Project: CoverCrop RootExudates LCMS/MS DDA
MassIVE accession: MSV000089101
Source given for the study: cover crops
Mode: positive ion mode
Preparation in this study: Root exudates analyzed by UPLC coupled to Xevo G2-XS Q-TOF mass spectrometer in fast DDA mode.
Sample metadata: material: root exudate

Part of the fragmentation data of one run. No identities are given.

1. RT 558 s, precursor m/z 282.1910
strong (>30%): 109.103 123.120 134.098 159.153 159.161 185.118 212.115 238.160 241.242 282.190
medium (5-30%): 117.113 121.102 158.095 197.129

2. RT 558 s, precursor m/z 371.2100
strong (>30%): 102.098 105.033 121.107 134.098 152.120 159.114 163.110 163.119 217.165 261.088 268.262 312.137 313.235 331.183

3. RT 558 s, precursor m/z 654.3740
strong (>30%): 102.065 194.150 253.154 319.226 357.161 401.290 480.803 500.065 518.300 531.308 531.925 609.231 611.404 614.327

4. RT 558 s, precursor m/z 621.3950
strong (>30%): 123.118 193.103 215.105 251.133 265.144 420.221 429.422 477.308 486.154 523.265 561.339 603.424 604.374 604.404

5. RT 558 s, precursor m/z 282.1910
strong (>30%): 107.089 121.031 134.098 135.131 149.134 158.153 159.159 165.137 185.121 200.108 211.136 213.139 226.158 264.181

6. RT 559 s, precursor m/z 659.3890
strong (>30%): 89.057 112.118 135.091 353.213 356.178 365.131 392.216 405.203 483.249 520.247 549.225 557.407 620.322 623.362

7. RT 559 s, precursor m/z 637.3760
strong (>30%): 124.084 183.161 264.198 290.163 306.215 312.224 321.119 411.236 419.695 501.291 514.272 542.938 563.845 619.439

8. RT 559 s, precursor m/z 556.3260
strong (>30%): 99.122 133.090 151.074 207.024 240.187 277.190 342.122 371.223 373.207 416.293 417.198 422.183 517.269 521.304

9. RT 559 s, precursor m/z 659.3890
strong (>30%): 659.390
medium (5-30%): 89.058 285.192 349.321 359.179 503.311 577.330 643.460
weak (<5%): 185.157 524.311 552.307 564.317 601.326 643.396

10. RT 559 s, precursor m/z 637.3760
strong (>30%): 117.089 133.103 183.125 265.100 297.048 321.064 357.205 372.233 411.311 535.255 542.337 577.358 587.867 597.337

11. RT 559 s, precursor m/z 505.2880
strong (>30%): 58.072 95.085 112.113 153.096 218.113 263.127 275.176 305.164 325.156 401.002 443.355 465.082 487.242 487.308

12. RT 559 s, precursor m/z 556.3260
strong (>30%): 556.319
medium (5-30%): 155.075 182.118 230.062 362.248 389.196 421.039 447.246 470.665 485.799 516.346 536.309 539.313 539.401

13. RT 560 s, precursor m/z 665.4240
strong (>30%): 105.033 188.152 221.165 223.138 320.181 332.130 397.184 449.658 468.109 543.968 583.344 619.395 623.870 647.357

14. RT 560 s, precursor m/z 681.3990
strong (>30%): 100.114 183.032 246.092 302.144 394.211 423.333 500.368 562.739 641.373 641.395 641.830 663.410
medium (5-30%): 156.097 191.145

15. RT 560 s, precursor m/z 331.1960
strong (>30%): 147.118 187.149 200.829 242.129 249.239 331.195
medium (5-30%): 91.054 93.062 122.078 137.061 141.075 147.124 186.101 190.161

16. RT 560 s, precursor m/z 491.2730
strong (>30%): 410.129
medium (5-30%): 232.080 246.097 311.028 368.106 369.093 369.108 429.316 491.275
weak (<5%): 233.083 409.203 411.146 429.344 473.354

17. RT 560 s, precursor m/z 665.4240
strong (>30%): 138.108 155.110 161.137 221.182 249.170 351.152 357.158 431.198 450.233 457.294 491.255 501.818 625.373 647.274

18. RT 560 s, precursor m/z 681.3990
strong (>30%): 641.373
medium (5-30%): 343.211 357.144 447.244 448.247 457.387 481.340 523.718 546.921 547.346 640.057 663.375 664.286 665.353

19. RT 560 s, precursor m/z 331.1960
strong (>30%): 93.076 123.111 123.124 133.035 136.118 160.141 168.044 170.097 175.140 197.142 201.097 201.139 220.157 273.189

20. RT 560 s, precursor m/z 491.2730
strong (>30%): 369.105 410.131
medium (5-30%): 218.067 246.094 351.134 368.112 370.104 430.341
weak (<5%): 100.114 232.076 299.275 339.056 409.215 411.148

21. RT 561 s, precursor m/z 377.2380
strong (>30%): 109.099 138.142 141.136 149.092 182.030 257.198 261.139 289.248 296.168 331.204 359.254 359.265 360.238 360.259

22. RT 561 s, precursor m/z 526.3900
strong (>30%): 133.087 134.104 273.186 295.756 311.141 357.155 399.082 409.319 427.246 434.234 465.291 483.065 483.307 490.293

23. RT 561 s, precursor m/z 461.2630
strong (>30%): 173.136 187.160 221.111 261.206 300.132 318.179 337.144 339.139 379.182 401.274 443.265 443.293 443.310 444.379

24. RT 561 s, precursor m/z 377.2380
strong (>30%): 96.098 181.093 181.106 203.141 205.122 221.137 239.134 263.168 315.277 342.251 359.246 359.261 360.264 377.233

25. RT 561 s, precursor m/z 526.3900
strong (>30%): 121.076 129.078 254.128 256.045 285.166 376.242 386.291 392.296 400.217 405.237 410.257 498.454 508.423 509.421

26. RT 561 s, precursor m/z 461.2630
strong (>30%): 170.994 379.175 386.347 390.380 401.222 403.252 403.273 443.239 443.275 443.312 461.258
medium (5-30%): 122.093 233.151 421.298

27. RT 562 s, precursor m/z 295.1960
strong (>30%): 79.054 91.055 93.069 93.074 95.049 95.089 105.066 105.075 119.086 133.103 147.115 151.112 163.112 277.222

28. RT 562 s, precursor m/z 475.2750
strong (>30%): 351.130 352.131 353.132
medium (5-30%): 275.167 276.168 352.153 371.140 432.331 439.284 457.303
weak (<5%): 364.149 368.099 395.696 435.238

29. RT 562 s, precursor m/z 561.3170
strong (>30%): 89.064 135.080 167.106 180.146 280.175 303.205 305.115 395.134 412.277 439.805 459.360 473.317 521.294 525.158

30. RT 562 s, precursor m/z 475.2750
strong (>30%): 352.135 353.134
medium (5-30%): 109.062 109.111 201.077 351.126 351.140 429.447 457.333
weak (<5%): 301.152 317.032 357.142 384.202 406.191

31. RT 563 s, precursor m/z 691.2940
strong (>30%): 357.147
medium (5-30%): 358.148
weak (<5%): 318.216 337.205 343.235 358.252 377.117 409.205 452.772 570.292 632.392 650.401 673.475 674.438

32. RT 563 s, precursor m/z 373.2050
strong (>30%): 373.206
medium (5-30%): 91.058 179.114 204.897 205.099 235.130 292.053 313.194 315.189 333.178 333.198 333.220 338.352 356.356

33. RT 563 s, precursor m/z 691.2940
strong (>30%): 357.148 691.302
medium (5-30%): 358.152
weak (<5%): 227.201 327.257 337.218 519.610 535.280 645.238 650.379 651.310 653.343 676.071 687.380

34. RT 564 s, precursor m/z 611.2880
strong (>30%): 270.316
medium (5-30%): 138.099 172.145 199.142 297.105 319.192 357.150 358.107 363.091 375.805 379.212 455.226 513.287 554.381

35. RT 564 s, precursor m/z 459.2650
strong (>30%): 135.082 245.096 253.161 283.124 336.149 336.162 377.182 399.221 401.285 442.263
medium (5-30%): 57.073 288.107 396.204 419.180

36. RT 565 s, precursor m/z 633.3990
strong (>30%): 167.175 257.164 299.225 339.196 389.286 399.284 417.195 513.140 544.354 550.244 575.266 597.964 615.322 629.106

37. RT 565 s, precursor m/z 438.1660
strong (>30%): 357.150 394.204
medium (5-30%): 215.115 224.937 224.948 268.108 358.161 395.192 397.208
weak (<5%): 142.131 221.056 332.124 393.308 394.276

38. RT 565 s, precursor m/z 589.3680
strong (>30%): 254.298 312.132 327.184 399.221 425.320 447.306 513.277
medium (5-30%): 211.100 219.153 463.725 505.281 549.280 561.392 572.386

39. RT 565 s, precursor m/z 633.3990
strong (>30%): 633.396
medium (5-30%): 217.093 222.099 313.197 349.221 354.238 364.179 386.729 430.208 529.379 587.193 587.787 609.322 616.286

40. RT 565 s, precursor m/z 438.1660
strong (>30%): 224.947 357.150 394.199
medium (5-30%): 197.104 225.949 300.235 347.297 348.904 351.245 357.275 394.223 395.206 397.209 421.267

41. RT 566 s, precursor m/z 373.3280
strong (>30%): 209.200 291.281
medium (5-30%): 81.074 97.075 121.030 159.118 210.205 210.218 217.135 245.098 251.168 261.082 315.202 338.343

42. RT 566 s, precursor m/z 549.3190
strong (>30%): 112.118 259.206 279.097 325.222 362.744 369.312 491.372 506.258 532.351
medium (5-30%): 184.058 325.206 364.859 405.126 474.300

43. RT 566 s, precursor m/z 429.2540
strong (>30%): 429.258
medium (5-30%): 83.093 112.113 133.109 135.114 152.088 179.093 193.116 215.087 248.162 287.214 302.121 316.204 343.233

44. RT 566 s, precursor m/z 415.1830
strong (>30%): 121.102 145.103 188.065 218.108 227.144 254.149 287.092 289.166 297.262 311.287 319.296 353.274 385.262 398.210

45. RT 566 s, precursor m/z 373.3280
strong (>30%): 174.069 209.206 219.192 291.277 291.297 315.189 328.278 333.204
medium (5-30%): 111.083 133.098 201.129 211.126 217.113 299.182

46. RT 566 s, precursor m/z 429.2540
strong (>30%): 243.172 429.255
medium (5-30%): 111.034 159.122 176.123 231.141 241.128 250.147 329.202 359.197 384.259 388.226 388.252 411.224

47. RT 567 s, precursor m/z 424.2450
strong (>30%): 85.108 193.180 322.309 337.210 383.215
medium (5-30%): 147.046 157.108 208.139 327.167 344.304 384.244 403.749 407.401 408.154

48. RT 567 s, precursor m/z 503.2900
strong (>30%): 139.112 173.102 237.171 265.144 292.198 350.131 361.195 375.296 377.230 414.261 415.338 445.318 485.299 485.347

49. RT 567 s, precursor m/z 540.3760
strong (>30%): 101.108 157.122 165.072 203.058 215.174 219.185 229.104 245.118 281.099 352.019 411.261 472.180 499.190 524.312

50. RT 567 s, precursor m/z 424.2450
strong (>30%): 186.135 307.230 312.767 319.199 322.302 322.317 327.694 337.208 342.176 355.170 357.162 369.176 383.164 384.261

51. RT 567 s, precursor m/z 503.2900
strong (>30%): 503.292
medium (5-30%): 188.097 245.176 297.189 461.843 485.310
weak (<5%): 199.157 282.113 340.940 415.315 424.193 445.279 463.280 464.314

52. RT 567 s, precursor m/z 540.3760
strong (>30%): 99.081 157.122 223.109 262.129 358.153 383.189 423.233 495.314 495.350 496.234 497.290 499.208 505.316 522.403

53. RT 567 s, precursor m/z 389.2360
strong (>30%): 83.021 97.050 166.059 245.100 277.106 277.118 278.117 289.186 307.137 331.231 359.209
medium (5-30%): 137.060 276.117 372.349

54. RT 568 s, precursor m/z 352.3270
strong (>30%): 270.282
medium (5-30%): 95.088 109.101 157.108 159.126 179.835 252.270 271.280 271.296
weak (<5%): 67.054 81.075 124.123 137.056 312.193

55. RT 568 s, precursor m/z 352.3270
strong (>30%): 270.283
medium (5-30%): 95.085 96.081 105.072 135.116 137.135 170.995 206.077 210.105 252.266 295.157 313.218 321.221 334.197

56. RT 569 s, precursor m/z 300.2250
strong (>30%): 81.073 105.038 123.117 125.057 147.121 171.120 173.100 176.112 199.115 201.160 212.129 217.138 242.189 282.272

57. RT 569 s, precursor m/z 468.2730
strong (>30%): 105.025 117.004 133.090 141.092 151.081 213.189 266.287 283.702 287.143 302.163 307.216 315.259 333.203 351.122

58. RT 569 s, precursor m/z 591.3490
strong (>30%): 161.142 237.176 248.200 261.147 299.211 353.238 364.123 424.266 428.200 484.223 509.228 548.295 573.310 574.327

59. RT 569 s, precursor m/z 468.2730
strong (>30%): 69.070 89.060 117.089 120.095 133.083 177.101 213.187 213.202 320.204 324.158 369.293 373.324 382.426 450.266

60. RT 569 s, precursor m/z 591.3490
strong (>30%): 137.103 192.095 247.102 266.189 284.207 306.115 313.278 325.221 337.186 424.276 471.205 503.960 555.373 574.234

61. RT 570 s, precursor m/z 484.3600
strong (>30%): 89.061 133.087
medium (5-30%): 85.101 134.089 177.112 177.122 206.129 221.133 327.203
weak (<5%): 141.165 195.134 351.159 355.132 390.251

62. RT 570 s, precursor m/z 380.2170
strong (>30%): 59.057 112.117 123.082 137.134 173.052 203.108 220.191 268.185 278.109 316.264 321.176 330.182 339.196 340.195

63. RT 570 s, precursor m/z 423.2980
strong (>30%): 71.089 72.081 89.058 121.108 133.089 151.104 215.089 244.154 317.193 319.190 319.207 335.271 341.176 423.293

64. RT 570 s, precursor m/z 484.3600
strong (>30%): 89.059 133.085
medium (5-30%): 85.103 89.065 141.165 177.111 239.152 283.176 327.199
weak (<5%): 87.045 99.114 131.070 134.093 484.360

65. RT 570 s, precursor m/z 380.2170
strong (>30%): 95.088 109.066 111.130 112.117 128.996 155.006 183.126 193.125 218.169 263.167 291.033 339.179
medium (5-30%): 308.227 339.197

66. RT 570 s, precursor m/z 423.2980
strong (>30%): 89.056 89.061 243.123 319.190 405.206
medium (5-30%): 103.076 121.105 141.097 150.081 182.088 335.196 337.188 379.208 383.238

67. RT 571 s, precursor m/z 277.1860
strong (>30%): 79.056 81.072 91.055 93.070 105.070 107.086 201.047
medium (5-30%): 77.039 81.066 119.086 121.064 133.101 143.089 147.119

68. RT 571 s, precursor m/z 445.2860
strong (>30%): 342.121

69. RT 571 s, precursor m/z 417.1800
strong (>30%): 192.147 219.106 235.141 279.157 312.296 318.288 335.175 377.230 414.135
medium (5-30%): 209.081 290.157 311.296 324.661 331.169

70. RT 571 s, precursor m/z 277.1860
strong (>30%): 79.054 81.069 91.056 93.070 105.070 107.085 119.086 121.100 201.049
medium (5-30%): 105.080 117.072 143.086 149.132 165.130

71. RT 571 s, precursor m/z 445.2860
strong (>30%): 96.086 199.121 262.129 273.157 344.140 347.217 354.261 366.306 369.147 387.249 427.345 429.287

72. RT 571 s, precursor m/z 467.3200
strong (>30%): 85.108 89.060 133.084 156.951 171.013 177.121 189.130 255.214 293.132 422.319 427.249 449.241 449.301 450.262

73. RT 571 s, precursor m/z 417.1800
strong (>30%): 102.030 132.101 159.119 198.038 206.095 207.102 273.197 291.155 312.301 317.183 329.244 357.260 377.187 399.259

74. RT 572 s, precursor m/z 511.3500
strong (>30%): 89.061 133.090
medium (5-30%): 83.082 85.102 89.065 117.093 147.083 177.110 204.179 284.133 323.168 359.655 429.311 511.348

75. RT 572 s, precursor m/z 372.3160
strong (>30%): 70.066 88.080 123.081 311.294 344.259
medium (5-30%): 88.074 105.076 106.085 109.101 137.068 149.134 185.140 290.301 331.219

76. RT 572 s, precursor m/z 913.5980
strong (>30%): 913.610
weak (<5%): 680.031 740.883 746.933 778.406 799.450 814.451 843.451 871.535 873.173 886.428 895.432 896.410 904.466

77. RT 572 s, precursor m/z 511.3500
strong (>30%): 89.059 89.067 133.085 133.093 429.301 471.267
medium (5-30%): 111.083 230.162 239.160 283.180 340.678 386.225 454.200 471.296

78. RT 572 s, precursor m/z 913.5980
strong (>30%): 913.607
weak (<5%): 79.053 481.266 638.600 703.378 730.432 737.318 747.268 748.314 749.674 834.781 851.020 881.394 905.985

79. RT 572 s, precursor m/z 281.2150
strong (>30%): 95.092 119.092 133.104 134.103 137.134 175.082 202.065 203.044 203.054 212.150 224.143 235.144 239.139 281.212

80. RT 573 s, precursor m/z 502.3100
strong (>30%): 103.040 121.065 131.071 131.077 135.083 179.110 277.216 277.227 468.322 502.306
medium (5-30%): 241.142 254.742 289.219 403.246

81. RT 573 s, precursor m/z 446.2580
strong (>30%): 446.264
medium (5-30%): 99.090 194.122 265.052 273.161 369.152 383.295 389.235 389.269 401.232 403.298 405.343 428.284 429.268

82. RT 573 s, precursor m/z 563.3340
strong (>30%): 563.336
medium (5-30%): 112.114 137.116 177.119 207.175 277.104 297.174 332.292 363.309 401.945 430.271 441.774 481.097 555.867

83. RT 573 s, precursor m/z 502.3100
strong (>30%): 103.036 103.041 121.064 131.074 135.080 149.100 175.097 209.117 221.115 227.131 241.144 241.155 373.186 502.303

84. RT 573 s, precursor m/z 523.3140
strong (>30%): 523.321
medium (5-30%): 89.060 194.087 253.222 271.105 326.185 359.268 364.177 400.973 420.434 447.322 471.325 485.820 506.382

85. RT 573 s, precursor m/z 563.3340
strong (>30%): 123.080 214.099 305.147 325.131 400.211 400.233 407.179 441.806 452.268 490.288 505.192 507.348 510.759 547.322

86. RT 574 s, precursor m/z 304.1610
strong (>30%): 222.113
medium (5-30%): 166.049 206.076 206.083 223.119
weak (<5%): 109.107 157.109 166.059 167.057 178.049 204.112 207.081

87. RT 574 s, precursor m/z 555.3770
strong (>30%): 89.062 133.088 285.695
medium (5-30%): 83.089 134.086 177.111 265.129 292.246 328.204 356.171 441.313 494.461 506.448 515.316

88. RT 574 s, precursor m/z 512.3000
strong (>30%): 105.076 133.089 147.118 171.115 175.117 231.147 413.213 452.302 469.286 471.181 471.330 472.274 495.287 509.258

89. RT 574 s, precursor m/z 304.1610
strong (>30%): 222.113
medium (5-30%): 206.083 223.117
weak (<5%): 95.049 125.062 161.122 166.050 178.048 264.272

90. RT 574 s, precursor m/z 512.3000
strong (>30%): 133.085 139.073 184.129 254.175 290.180 299.180 341.201 373.141 407.266 430.269 471.186 471.359 472.269 497.928

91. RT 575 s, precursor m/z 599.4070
strong (>30%): 133.086
medium (5-30%): 85.099 89.056 89.065 109.083 131.080 133.096 145.033 371.249 443.796 472.260 491.531 582.436 582.482
